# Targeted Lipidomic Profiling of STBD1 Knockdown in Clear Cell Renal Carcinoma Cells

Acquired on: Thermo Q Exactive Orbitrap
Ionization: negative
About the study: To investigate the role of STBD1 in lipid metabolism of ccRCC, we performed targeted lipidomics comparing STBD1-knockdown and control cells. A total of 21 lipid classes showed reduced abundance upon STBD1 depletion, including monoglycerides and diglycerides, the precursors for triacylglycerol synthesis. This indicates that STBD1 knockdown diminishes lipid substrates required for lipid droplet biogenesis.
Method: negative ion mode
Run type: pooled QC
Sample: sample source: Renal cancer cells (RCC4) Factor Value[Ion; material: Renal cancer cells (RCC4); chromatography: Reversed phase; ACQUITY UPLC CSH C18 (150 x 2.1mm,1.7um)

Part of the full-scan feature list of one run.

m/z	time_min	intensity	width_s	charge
470.7666	18.88	2.1e4	102	-
495.1092	18.90	4.0e4	154	-
268.8011	19.04	4.7e4	148	-
462.7351	19.12	1.7e4	113	-
532.7194	19.17	1.5e4	102	-
734.6851	19.20	1.5e4	39	-
295.8202	19.25	2.3e4	123	-
472.7636	19.28	3.0e4	122	-
266.8042	19.36	3.0e4	157	-
293.8233	19.46	2.0e4	135	-
270.7982	19.60	3.1e4	138	-
290.8560	19.60	2.7e4	126	-
294.9506	19.60	2.1e4	57	-
305.8491	19.60	2.0e4	112	-
426.8308	19.65	2.0e4	114	-
221.9027	19.65	1.5e4	117	-
530.7224	19.67	1.9e4	64	-
354.8493	19.73	4.6e4	151	-
503.1409	19.73	2.5e4	72	-
412.8081	19.75	2.4e4	146	-
326.7599	19.75	1.5e4	96	-
490.8243	19.78	7.3e4	172	-
280.8269	19.83	2.7e4	156	-
538.7540	19.83	2.0e4	109	-
278.8299	19.86	4.9e4	167	-
346.8175	19.86	2.5e4	128	-
356.8462	19.89	4.1e4	175	-
820.7328	19.89	1.7e4	59	-
416.8021	19.89	1.7e4	118	-
668.6945	19.89	1.5e4	72	-
451.8529	19.91	2.1e4	67	-
228.9026	19.94	5.5e4	217	-
480.7955	19.94	4.0e4	121	-
315.8777	19.94	2.7e4	107	-
216.9338	19.96	2.2e4	118	-
344.8204	19.96	1.9e4	89	-
362.1671	19.99	1.5e4	99	-
542.7483	20.02	2.2e4	105	-
742.7162	20.02	1.7e4	54	-
286.8618	20.04	7.5e4	211	-
504.1350	20.04	6.5e4	89	-
537.1563	20.04	1.5e4	32	-
223.8857	20.07	3.3e4	61	-
220.8710	20.07	2.4e4	49	-
521.1433	20.07	1.9e4	80	-
391.8972	20.10	4.1e4	110	-
545.1879	20.10	2.2e4	38	-
678.7229	20.10	2.1e4	75	-
585.8309	20.13	3.6e4	62	-
754.7422	20.13	2.7e4	68	-
674.7287	20.13	2.0e4	46	-
520.1399	20.15	6.4e4	83	-
414.8051	20.15	3.2e4	123	-
752.7448	20.15	2.8e4	41	-
429.1511	20.15	2.4e4	252	-
822.7297	20.15	2.2e4	49	-
474.7607	20.15	2.1e4	107	-
1465.9694	20.15	1.6e4	61	-
618.2220	20.15	1.5e4	45	-
518.1431	20.18	6.2e4	91	-
217.8653	20.18	5.9e4	75	-
534.1566	20.18	4.8e4	62	-
323.9096	20.18	4.3e4	117	-
418.0413	20.18	3.9e4	68	-
230.8997	20.18	3.4e4	217	-
313.8808	20.18	3.3e4	115	-
439.8268	20.18	2.1e4	57	-
698.7804	20.18	2.0e4	49	-
600.7071	20.18	2.0e4	92	-
645.7863	20.18	1.7e4	86	-
746.7111	20.18	1.6e4	48	-
233.9146	20.18	1.5e4	86	-
432.8656	20.21	1.1e5	217	-
215.8683	20.21	9.1e4	88	-
492.8214	20.21	6.6e4	121	-
366.8749	20.21	6.5e4	128	-
550.7802	20.21	5.7e4	97	-
424.8339	20.21	5.5e4	128	-
684.7575	20.21	3.5e4	45	-
676.7258	20.21	3.0e4	45	-
598.7100	20.21	2.5e4	56	-
218.8737	20.21	2.1e4	154	-
744.7139	20.21	2.1e4	70	-
575.8019	20.21	2.1e4	86	-
441.8241	20.21	2.0e4	93	-
506.1316	20.21	1.9e4	73	-
633.8225	20.21	1.6e4	60	-
538.1504	20.21	1.6e4	75	-
431.7952	20.21	1.4e4	118	-
812.7010	20.21	1.4e4	43	-
500.8532	20.23	1.3e5	114	-
626.7995	20.23	6.7e4	93	-
540.7512	20.23	3.6e4	72	-
494.8185	20.23	2.5e4	110	-
643.7891	20.23	2.2e4	41	-
688.7512	20.23	2.2e4	24	-
711.7759	20.23	2.1e4	18	-
383.8653	20.23	2.0e4	51	-
616.2246	20.23	2.0e4	51	-
388.9294	20.23	1.9e4	43	-
